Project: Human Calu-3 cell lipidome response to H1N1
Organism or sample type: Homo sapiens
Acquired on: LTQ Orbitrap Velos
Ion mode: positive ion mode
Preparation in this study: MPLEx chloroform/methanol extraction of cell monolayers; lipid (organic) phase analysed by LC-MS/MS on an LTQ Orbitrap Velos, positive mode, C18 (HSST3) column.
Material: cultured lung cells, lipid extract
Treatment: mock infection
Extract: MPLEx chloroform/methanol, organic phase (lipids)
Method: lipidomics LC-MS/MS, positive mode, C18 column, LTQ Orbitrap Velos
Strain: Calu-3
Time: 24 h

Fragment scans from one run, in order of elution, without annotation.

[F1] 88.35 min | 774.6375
183.9974 100
414.3492 3
481.1570 4
482.4367 3
500.3263 3
574.5787 2
633.6360 4
651.8340 2
676.7507 4
678.3768 2
714.2473 5
715.1029 2
729.5410 2
730.6882 3
731.7378 12
742.5242 2
756.5551 16
757.5767 10

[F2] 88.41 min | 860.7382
184.0153 100
185.0734 21
186.1176 9
463.1976 3
604.2015 4
675.6626 6
773.5562 15
775.6678 8
799.8329 5
800.8573 20
801.8730 11
802.8309 7
803.5623 5
816.3988 4
826.0693 7
842.5945 29
843.5624 18
847.3450 6

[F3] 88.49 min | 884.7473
183.9999 100
184.8962 3
600.5653 2
616.6299 4
618.5667 2
620.6255 2
627.8117 2
628.7108 3
699.3727 2
701.7274 2
793.4323 2
797.5725 3
799.7284 3
824.1249 2
824.8293 4
825.7559 6
866.2537 7
867.3528 10

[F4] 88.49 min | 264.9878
205.9734 1
221.9925 7
222.9765 100
223.9780 47
224.9787 14
241.9870 1
247.9720 4
264.9869 54

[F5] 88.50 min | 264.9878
95.0623 6
100.0226 5
109.0912 6
121.0995 10
149.0833 6
151.1037 12
153.1443 11
181.1358 23
189.2008 9
205.1852 14
207.0682 8
219.2485 8
221.2630 10
223.1042 15
236.2101 9
237.2158 11
247.2867 100
248.1421 16

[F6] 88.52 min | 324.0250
149.0825 3
151.0546 2
191.1389 2
235.1944 2
239.0517 4
243.2534 4
262.0588 2
264.0490 100
265.0132 50
266.0895 3
278.1609 4
281.1761 3
282.2664 4
287.3015 6
289.2864 3
305.2764 10
306.2834 20
307.1534 9

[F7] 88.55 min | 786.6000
183.9551 100
185.0025 3
392.3172 2
419.4138 3
461.3265 2
461.9540 3
503.0648 2
522.4092 4
557.6033 2
670.5985 2
698.6487 2
726.5250 6
727.6487 4
729.2953 5
742.3180 3
750.9838 2
768.6283 27
769.5836 7

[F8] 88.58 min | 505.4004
379.3156 6
393.3307 5
417.2475 9
420.3446 7
423.2028 4
429.2759 8
431.3902 8
444.3247 5
445.1385 23
446.0139 5
447.4764 8
462.3643 5
463.3633 6
469.3983 8
470.3247 5
487.3641 100
488.3870 33
496.6984 14

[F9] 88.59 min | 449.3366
141.1242 8
142.1385 5
149.0550 6
251.2194 4
291.1777 13
361.2618 8
389.0932 37
390.0580 8
391.0509 32
392.1723 8
406.3767 6
408.3712 6
413.2867 6
431.3738 100
432.2087 22
433.1227 6
440.8492 7
443.9490 6

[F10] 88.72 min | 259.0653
129.1207 8
134.9836 7
149.1932 8
153.0896 8
156.9874 8
175.1483 13
177.1902 7
199.2168 21
203.1169 21
211.2091 8
213.0609 22
214.9753 15
217.0210 44
224.2132 8
227.1417 15
230.1776 9
241.1526 100
242.1543 37

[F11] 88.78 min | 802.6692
183.9394 100
517.2778 2
545.6871 4
546.6344 5
547.4669 2
573.4647 3
588.6635 3
714.7773 5
739.8300 3
742.3358 6
744.6611 2
758.5730 3
759.6478 5
760.7122 2
766.6836 4
784.6320 17
785.6108 3
793.8948 4

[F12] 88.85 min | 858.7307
184.0087 100
184.9715 4
186.0650 1
594.6713 1
799.8510 2
840.6820 2
841.4718 3

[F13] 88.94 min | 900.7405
184.0317 91
492.3890 16
599.6505 18
601.6135 60
603.6229 25
621.6426 14
715.7429 10
717.6196 13
799.8842 9
813.7795 10
815.6263 9
818.7675 9
840.6323 19
841.7174 100
843.4285 20
861.1654 14
882.2471 34
883.7297 92

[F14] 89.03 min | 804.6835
184.0317 100
185.0061 8
186.0449 2
491.3165 3
566.6017 5
591.3182 3
619.6110 7
621.7526 3
663.4650 8
686.9519 3
699.2894 2
744.5885 10
745.5538 9
758.7335 2
761.4443 3
786.0483 3
786.7068 10
787.6465 13

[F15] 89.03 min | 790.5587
95.1095 2
128.1063 6
133.0855 4
146.9810 3
184.0728 100
185.0765 14
186.0767 5
197.8561 2
205.9669 3
279.9426 2
303.9887 2
393.8120 2
414.0122 2
453.2767 2
501.3247 2
529.4988 2
639.3356 2
758.1448 2

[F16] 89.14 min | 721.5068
183.9958 100
440.3557 10
479.3380 11
493.2833 13
533.2306 9
548.8141 10
593.5875 10
594.4974 11
597.5605 14
605.5361 11
618.7130 22
634.5826 9
661.2206 47
663.1792 16
676.3950 8
702.8417 25
703.5894 44
712.0172 17

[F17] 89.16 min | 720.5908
183.9546 100
464.4680 11
491.4043 10
545.4240 8
580.3392 21
594.3707 50
635.8625 12
650.2230 7
660.1582 7
661.0549 11
677.7286 8
679.8411 14
687.9203 12
689.2980 7
701.9071 25
702.6223 17
703.5701 27
710.9087 10

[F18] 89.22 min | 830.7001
183.9814 100
184.8658 2
574.6211 2
723.6307 1
743.4208 1
771.5074 2
795.6226 1
812.6335 5
813.3811 3

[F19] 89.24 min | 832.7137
184.0161 100
185.0378 5
186.0223 2
355.0768 3
370.1021 1
594.6089 4
649.5099 2
691.6953 2
745.5819 6
747.5961 2
772.5887 2
773.6041 3
774.5573 3
789.5365 2
800.4355 1
803.0623 2
814.5902 7
815.6265 3

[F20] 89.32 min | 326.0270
222.9937 3
223.9780 6
224.9786 33
248.9733 2
266.0054 41
266.9891 100
284.9997 2

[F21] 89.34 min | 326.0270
123.0984 2
233.0651 2
263.0257 1
264.9064 7
265.9648 100
266.9434 41
268.1033 1
284.1245 1
307.2368 8
308.2046 6
309.1709 5

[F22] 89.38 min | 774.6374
184.0089 100
184.9097 3
480.3997 2
504.3510 2
546.5951 1
591.4959 2
651.8262 4
686.6936 2
700.1877 2
714.5792 5
715.9592 2
717.0846 3
730.5204 2
731.5659 16
732.3428 2
756.5870 14
757.6691 4
769.3682 2

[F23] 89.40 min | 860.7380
184.0212 100
185.0628 16
186.0913 6
478.4301 5
561.5403 4
579.5154 4
604.3027 8
736.7029 4
773.3870 10
797.3643 4
800.6333 8
801.8004 8
802.9741 8
814.0178 4
824.5217 7
835.1510 4
842.6150 22
843.7102 17

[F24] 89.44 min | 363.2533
99.0777 21
123.0903 7
149.1122 13
195.1306 9
247.0602 94
261.1606 8
265.1609 16
275.1439 8
277.7110 7
303.0011 100
305.0045 20
307.2445 16
317.1708 16
319.2367 8
321.0976 12
327.1577 8
345.2215 82
346.1743 25

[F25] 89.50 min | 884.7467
183.9513 100
508.4507 4
592.5376 3
599.5201 3
601.2773 3
602.4427 5
616.6901 2
627.7700 4
701.7274 2
797.6909 5
798.8838 2
824.6993 4
825.7844 8
826.9967 2
841.5067 2
866.1692 4
867.0308 8
867.7825 4

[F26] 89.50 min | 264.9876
205.9727 1
221.9924 7
222.9763 100
223.9779 53
224.9786 16
241.9869 1
247.9718 3
264.9868 54

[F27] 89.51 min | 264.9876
95.9905 5
163.1115 5
181.0145 9
193.1755 10
205.1116 21
206.0831 6
207.1635 10
208.1052 5
209.0963 10
219.2486 8
223.1800 11
229.2029 5
234.0958 5
236.2137 4
237.2370 6
246.3036 21
247.1902 100
248.0558 8

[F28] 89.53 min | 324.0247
209.0106 3
235.2584 3
245.2890 3
249.2102 3
263.9849 100
264.9865 47
265.8720 3
268.1666 4
278.2401 4
280.0591 6
281.0627 3
282.0102 5
287.2146 4
288.2107 7
296.2568 3
305.3288 12
306.2917 20
307.1933 8

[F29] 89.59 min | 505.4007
283.1686 4
347.2664 3
357.3276 3
391.1696 3
411.1285 4
417.2926 5
420.0890 3
444.5042 3
445.2532 25
447.2891 14
459.3759 3
463.1630 4
469.2506 4
473.3992 3
487.3240 53
488.2259 23
496.7800 10
505.4012 100

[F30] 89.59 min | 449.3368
106.8719 31
149.0232 48
150.0260 44
179.0267 40
205.9652 49
223.9753 37
224.9798 83
264.9854 45
265.0001 42
266.9843 100
276.0116 33
304.9439 53
316.8286 31
322.9600 29
371.1968 36
395.8126 34
426.7103 29
431.1644 37
